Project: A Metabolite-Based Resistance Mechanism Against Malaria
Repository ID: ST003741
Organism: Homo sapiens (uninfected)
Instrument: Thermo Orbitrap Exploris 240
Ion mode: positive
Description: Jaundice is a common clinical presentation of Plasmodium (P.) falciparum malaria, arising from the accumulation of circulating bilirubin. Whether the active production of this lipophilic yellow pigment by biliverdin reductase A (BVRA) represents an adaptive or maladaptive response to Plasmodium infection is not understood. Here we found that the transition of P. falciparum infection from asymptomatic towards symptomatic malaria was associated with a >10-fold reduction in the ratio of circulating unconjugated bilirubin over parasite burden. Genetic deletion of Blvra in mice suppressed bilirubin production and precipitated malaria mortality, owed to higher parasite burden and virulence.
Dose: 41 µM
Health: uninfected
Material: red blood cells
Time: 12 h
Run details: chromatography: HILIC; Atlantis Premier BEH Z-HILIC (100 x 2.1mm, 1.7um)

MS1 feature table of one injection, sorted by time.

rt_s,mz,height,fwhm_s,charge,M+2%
360,230.151,6.4e4,9,-,-
360,236.162,5.9e4,13,-,-
361,150.058,3.6e5,3,-,-
361,273.121,2.7e5,14,-,-
361,476.305,7.4e4,5,-,-
361,352.244,5.8e4,8,-,-
362,346.233,3.1e5,16,1,-
362,263.244,7.4e4,16,-,-
363,119.083,5.1e5,16,1,-
363,257.147,3.4e5,13,-,-
363,296.083,7.5e4,10,-,-
364,358.233,3.1e5,9,1,-
364,184.985,2.8e5,123,-,-
364,118.104,1.8e5,15,-,-
365,118.090,3.2e5,11,-,-
365,118.091,2.2e5,9,-,-
365,118.092,1.7e5,12,-,-
365,508.002,1.0e5,45,-,-
365,166.086,9.2e4,6,-,-
366,184.090,2.2e5,14,-,-
366,190.107,6.9e4,8,-,-
367,177.131,4.7e5,5,-,-
367,305.207,2.5e5,8,1,-
367,83.060,2.1e5,32,-,-
368,195.122,3.7e5,91,-,-
368,177.134,1.9e5,11,-,-
369,189.125,1.1e5,5,-,-
369,218.138,6.4e4,13,-,-
369,229.162,5.9e4,10,-,-
370,194.117,3.9e5,22,-,-
371,138.055,6.3e5,4,-,-
371,79.021,3.2e5,15,-,-
372,193.020,3.4e5,9,-,-
372,113.107,2.2e5,32,-,-
372,88.075,1.8e5,33,-,-
372,189.125,1.2e5,5,-,-
372,160.097,7.6e4,8,-,-
373,190.143,4.4e5,7,1,-
373,188.123,2.5e5,5,-,-
373,104.053,1.9e5,10,-,-
373,90.091,1.3e5,20,-,-
373,162.076,9.6e4,8,-,-
373,226.084,6.8e4,8,-,-
374,146.165,6.0e5,10,1,-
374,133.032,3.7e5,11,-,-
374,152.054,2.6e5,5,-,-
374,208.100,1.7e5,8,-,-
374,278.116,1.6e5,10,-,-
374,258.127,1.5e5,9,-,-
374,174.112,1.4e5,7,-,-
374,241.148,1.1e5,24,-,-
374,158.068,1.1e5,9,-,-
374,155.069,9.4e4,10,-,-
374,218.094,8.8e4,9,-,-
374,254.175,7.2e4,8,-,-
374,109.063,6.3e4,15,-,-
374,150.055,6.3e4,6,-,-
375,170.117,3.9e5,10,1,-
375,203.223,2.2e5,13,1,-
375,276.155,1.8e5,21,-,-
375,166.086,8.5e4,4,-,-
375,212.106,7.3e4,9,-,-
375,707.490,6.1e4,12,1,-
376,147.121,3.4e5,3,-,-
376,241.161,9.5e4,14,-,-
376,276.101,6.2e4,9,-,-
377,145.133,9.3e4,15,-,-
377,177.125,7.0e4,9,-,-
377,212.128,6.5e4,10,-,-
378,146.165,4.3e5,5,1,-
378,150.112,1.7e5,12,-,-
378,202.143,1.4e5,20,1,-
378,241.164,8.8e4,5,-,-
378,147.114,7.9e4,4,-,-
379,174.112,2.1e5,7,-,-
380,146.110,8.5e4,11,-,-
381,130.159,3.8e5,8,-,-
381,146.113,2.7e5,6,-,-
381,113.107,2.4e5,13,-,-
381,146.112,2.0e5,6,-,-
382,146.125,1.4e5,3,-,-
383,87.044,1.1e5,9,-,-
385,251.069,2.7e5,14,-,-
385,166.086,8.7e4,27,-,-
385,364.342,5.9e4,81,-,-
386,146.113,4.7e5,9,-,-
386,188.122,1.2e5,7,-,-
386,188.123,8.8e4,6,-,-
386,238.144,6.5e4,20,-,-
387,88.075,2.2e5,16,-,-
387,393.338,7.9e4,20,-,-
388,184.985,3.3e5,19,-,-
388,214.143,1.7e5,21,1,-
388,186.981,1.3e5,50,-,-
390,194.117,4.9e5,21,-,-
393,115.086,7.9e4,23,-,-
394,130.159,4.0e5,8,1,-
394,83.060,2.2e5,9,-,-
394,69.045,7.0e4,82,-,-
395,139.123,2.1e5,31,-,-
395,90.091,1.3e5,18,-,-
396,185.983,4.0e5,75,-,-
397,232.110,3.9e5,10,1,30
397,130.159,3.8e5,12,-,-
397,200.128,1.8e5,10,1,-
397,75.100,1.8e5,22,-,-
397,388.316,6.4e4,43,-,-
398,194.117,5.2e5,8,-,-
399,233.149,6.0e4,7,-,-
399,200.128,1.9e5,5,-,-
399,158.117,1.5e5,11,-,-
399,374.301,1.1e5,44,-,-
399,176.122,7.4e4,6,-,-
400,171.149,2.4e5,66,-,-
400,100.112,1.5e5,55,-,-
400,293.149,5.9e4,5,-,-
401,90.091,1.2e5,45,-,-
401,204.105,5.8e4,8,-,-
402,184.985,3.3e5,12,1,45
402,88.075,2.9e5,15,-,-
403,194.117,4.0e5,5,-,-
403,278.116,3.8e5,9,1,4
403,168.069,1.7e5,19,1,-
403,90.055,1.7e5,6,-,-
403,168.113,8.2e4,11,-,-
403,230.138,6.7e4,9,-,-
403,588.211,6.6e4,16,-,-
403,316.072,6.5e4,5,-,-
404,146.165,3.3e5,8,1,-
404,114.066,2.3e5,32,1,-
404,241.162,1.2e5,30,-,-
404,189.987,1.1e5,6,-,-
404,310.062,9.6e4,6,-,-
404,212.106,8.7e4,12,-,-
404,130.050,6.6e4,6,-,-
405,203.223,2.1e5,6,-,-
405,217.154,9.8e4,8,-,-
405,174.013,9.5e4,6,-,-
405,341.012,8.5e4,6,-,-
406,185.983,4.8e5,11,-,-
406,148.097,9.7e4,12,-,-
407,202.053,3.2e5,11,-,-
407,76.094,3.1e5,6,-,-
407,83.060,1.9e5,7,-,-
407,182.117,9.6e4,5,-,-
407,166.086,7.7e4,16,-,-
407,167.013,6.0e4,70,-,-
408,88.075,3.4e5,6,-,-
409,375.321,1.2e5,31,1,-
409,708.510,9.0e4,19,1,-
410,160.092,9.7e4,14,-,-
410,89.107,6.1e4,44,-,-
411,182.117,1.9e5,7,1,-
411,185.983,5.2e5,38,-,-
411,88.075,3.7e5,4,-,-
411,144.957,7.9e4,62,-,-
411,447.342,7.5e4,10,1,-
412,76.094,6.2e5,7,-,-
412,184.985,3.2e5,7,1,12
412,276.155,2.7e5,15,1,-
412,160.100,1.6e5,12,-,-
412,200.121,1.3e5,14,-,-
412,261.038,6.9e4,7,-,-
412,733.254,6.5e4,7,1,-
413,132.102,5.4e5,8,-,-
413,203.223,3.1e5,10,-,-
413,230.113,1.6e5,8,1,-
413,104.070,1.6e5,14,-,-
413,116.070,1.3e5,58,-,-
413,122.099,1.2e5,9,-,-
413,161.094,9.0e4,8,-,-
413,160.102,8.5e4,11,-,-
413,242.991,8.0e4,6,-,-
413,220.011,7.4e4,7,-,-
414,219.145,7.7e4,11,-,-
414,190.979,6.2e4,74,-,-
415,184.985,3.2e5,5,1,12
415,79.021,2.8e5,26,-,-
417,204.134,6.1e5,8,1,-
417,218.150,5.5e5,8,1,-
417,88.075,5.0e5,12,-,-
417,146.117,4.2e5,5,-,-
417,130.159,4.1e5,29,-,-
417,172.133,3.5e5,6,-,-
417,90.055,1.8e5,28,-,-
417,184.133,1.7e5,12,1,-
417,204.103,1.4e5,6,-,-
417,70.065,1.3e5,4,-,-
417,144.982,8.3e4,25,-,-
418,362.228,1.8e5,5,-,-
418,185.128,1.5e5,7,-,-
419,194.117,4.7e5,6,-,-
419,100.076,1.2e5,7,-,-
419,242.152,1.2e5,87,-,-
419,221.092,9.9e4,11,-,-
420,132.102,5.4e5,19,-,-
420,188.128,5.3e5,10,-,-
420,225.121,1.8e5,7,1,11
421,194.138,4.0e5,9,1,-
421,241.147,1.5e5,30,-,-
421,241.162,1.2e5,36,-,-
421,106.086,8.1e4,21,-,-
422,74.078,2.4e5,4,-,-
422,202.143,9.3e4,9,-,-
423,174.107,1.7e5,8,-,-
423,241.147,1.1e5,31,-,-
424,175.144,4.5e5,8,1,-
424,100.112,1.4e5,30,-,-
424,212.068,1.2e5,6,-,-
425,146.081,4.8e5,8,1,-
425,196.094,1.8e5,10,1,-
425,237.087,9.7e4,10,-,-
425,175.109,6.7e4,11,-,-
425,218.993,6.0e4,10,-,-
426,120.084,3.3e5,9,-,-
426,158.092,2.3e5,7,1,-
426,160.034,1.5e5,7,-,-
426,174.108,1.4e5,6,-,-
426,731.239,8.3e4,8,1,-
426,283.132,6.8e4,7,-,-
426,116.064,6.7e4,6,-,-
427,203.223,5.5e5,9,-,-
427,74.078,4.9e5,8,-,-
427,170.970,2.1e5,7,-,-
427,117.067,1.6e5,8,-,-
427,116.074,1.1e5,10,-,-
427,186.943,1.0e5,9,-,-
427,71.068,9.3e4,9,-,-
427,176.008,7.2e4,10,-,-
427,403.114,6.7e4,6,-,-
427,116.076,6.6e4,4,-,-
427,276.144,6.0e4,6,-,-
428,146.165,4.3e5,12,-,-
428,601.318,2.0e5,6,1,-
428,278.117,1.7e5,9,1,-
428,316.072,7.4e4,6,-,-
429,121.089,1.5e5,6,-,-
430,228.159,1.1e5,9,-,-
430,261.130,6.6e4,27,-,-
431,176.128,3.6e5,6,-,-
431,263.136,5.9e4,22,-,-
432,375.321,6.6e4,18,-,-
432,158.117,6.0e4,7,-,-
433,188.128,5.5e5,7,-,-
433,194.117,5.1e5,14,-,-
433,146.165,4.7e5,14,-,-
433,113.107,3.5e5,35,-,-
433,70.065,2.5e5,8,-,-
433,241.147,1.3e5,19,-,-
433,144.138,6.5e4,38,-,-
434,64.016,2.3e5,37,-,-
434,240.180,1.1e5,20,1,-
434,102.091,6.6e4,5,-,-
435,241.147,9.3e4,19,-,-
435,494.811,8.6e4,11,-,-
436,113.107,3.3e5,6,-,-
436,162.108,2.4e5,6,-,-
436,190.143,1.3e5,6,-,-
436,162.106,1.1e5,9,-,-
436,84.911,9.5e4,3,-,-
436,75.100,3.2e5,6,-,-
436,115.123,2.7e5,50,-,-
437,162.117,3.1e5,9,1,7
438,210.196,6.9e4,42,-,-
439,115.123,3.0e5,5,1,-
439,190.126,6.4e4,86,-,-
440,184.094,6.0e5,9,1,-
440,194.117,5.1e5,8,-,-
440,132.102,4.9e5,4,-,-
440,79.021,2.2e5,5,-,-
440,102.091,1.7e5,6,-,-
440,173.078,6.3e4,17,-,-
440,226.951,5.9e4,14,-,-
441,162.108,3.7e5,9,1,-
442,165.058,1.1e5,7,-,-
442,214.143,9.3e4,12,1,36
442,157.133,7.3e4,43,-,-
443,130.159,4.2e5,16,-,-
443,215.139,3.9e5,6,1,-
443,83.060,2.0e5,23,-,-
443,189.123,1.2e5,12,-,-
443,217.104,1.0e5,30,-,-
443,284.206,9.9e4,37,-,-
443,117.138,7.9e4,36,-,-
443,84.909,6.0e4,9,-,-
444,184.985,3.1e5,21,-,-
444,139.123,3.0e5,55,-,-
444,184.180,1.7e5,38,-,-
444,102.128,1.5e5,73,1,-
444,114.091,1.2e5,37,-,-
444,143.154,8.4e4,26,-,-
444,166.086,6.5e4,6,-,-
445,194.117,4.9e5,8,-,-
445,305.148,3.9e5,6,1,39
445,72.081,2.7e5,11,-,-
445,64.016,2.0e5,5,-,-
445,125.938,1.8e5,8,-,-
445,182.165,1.3e5,28,-,-
445,90.091,1.2e5,6,-,-
445,414.167,6.2e4,6,-,-
446,146.165,5.6e5,5,1,-
446,127.935,8.4e4,7,-,-
446,103.039,6.5e4,5,-,-
447,79.021,2.0e5,124,-,-
447,229.160,6.6e4,7,-,-
448,146.165,5.6e5,5,1,-
448,246.016,5.4e5,6,1,43
448,112.095,1.1e5,68,-,-
448,102.091,3.6e5,5,-,-
448,202.143,3.1e5,9,1,-
448,85.028,2.1e5,5,-,-
448,230.151,1.8e5,5,-,-
448,323.217,1.4e5,4,-,-
448,246.108,9.1e4,6,-,-
449,233.078,4.3e5,10,1,13
449,190.143,4.0e5,6,1,-
449,140.995,3.6e5,4,-,-
449,79.989,3.4e5,4,-,-
449,368.219,1.3e5,12,1,-
449,315.156,6.6e4,10,-,-
449,201.065,6.5e4,4,-,-
450,188.101,5.2e5,7,-,-
450,277.104,4.9e5,11,1,-
450,189.052,1.2e5,9,-,-
450,284.029,9.5e4,4,-,-
450,241.147,7.8e4,7,-,-
450,415.281,6.8e4,10,-,-
450,171.074,6.0e4,6,-,-
451,165.054,2.0e5,6,-,-
451,264.013,1.2e5,12,-,-
451,156.042,1.1e5,9,-,-
451,81.988,9.2e4,5,-,-
451,445.292,5.9e4,28,-,-
452,321.130,1.7e5,10,-,-
452,459.307,7.1e4,31,-,-
452,136.075,6.2e4,9,-,-
452,409.183,5.8e4,12,-,-
453,257.993,5.1e5,11,-,-
453,259.991,7.7e4,11,-,-
453,347.182,7.0e4,36,-,-
454,84.911,3.2e5,4,-,-
454,302.987,1.1e5,7,-,-
455,503.333,7.1e4,23,1,-
456,258.996,5.9e4,12,-,-
457,122.922,3.5e5,10,-,-
457,292.832,7.3e4,10,-,-
457,354.816,7.2e4,24,-,-
458,230.078,5.4e5,3,1,-
458,300.084,4.4e5,4,-,-
458,338.040,2.1e5,4,-,-
458,425.915,1.6e5,9,-,-
458,124.928,1.3e5,6,-,-
458,276.871,9.4e4,26,-,-
458,509.876,9.1e4,6,-,-
459,122.919,9.6e4,6,-,-
459,341.954,8.8e4,13,-,-
459,360.832,8.0e4,15,-,-
459,444.793,7.6e4,20,-,-
460,274.873,4.3e5,28,-,-
460,182.057,2.5e5,5,-,-
460,280.818,2.1e5,14,-,-
460,122.928,1.9e5,12,-,-
460,290.861,1.8e5,10,-,-
460,526.756,1.8e5,21,-,-
460,290.830,1.1e5,10,-,-
460,458.748,9.6e4,9,-,-
460,206.894,8.6e4,9,-,-
460,125.926,6.6e4,11,-,-
460,206.875,6.2e4,6,-,-
460,81.988,2.7e5,14,-,-
460,144.102,2.5e5,4,-,-
460,206.879,2.1e5,10,-,-
460,377.809,1.5e5,9,-,-
460,114.893,9.2e4,11,-,-
460,290.864,8.6e4,10,-,-
460,528.754,7.8e4,21,-,-
460,374.792,6.9e4,9,-,-
460,290.826,6.1e4,7,-,-
461,60.304,4.6e5,6,-,-
461,290.838,4.1e5,12,-,-
461,214.084,3.3e5,4,1,-
461,442.795,2.7e5,20,-,-
461,358.834,2.4e5,22,-,-
461,881.574,2.0e5,7,-,-
461,206.880,1.9e5,11,-,-
461,753.632,1.1e5,6,1,36
461,104.070,9.1e4,52,-,-
461,542.703,8.8e4,8,-,-
461,448.740,8.5e4,19,-,-
461,290.868,7.9e4,10,-,-
461,166.950,7.8e4,13,-,-
461,122.929,7.4e4,9,-,-
461,532.702,7.2e4,19,-,-
461,364.779,7.0e4,12,-,-
461,60.303,5.9e4,6,-,-
462,714.649,5.0e5,9,1,20
462,60.526,2.1e5,7,-,-
462,69.633,1.6e5,7,-,-
462,292.834,1.5e5,12,-,-
462,282.815,1.3e5,14,-,-
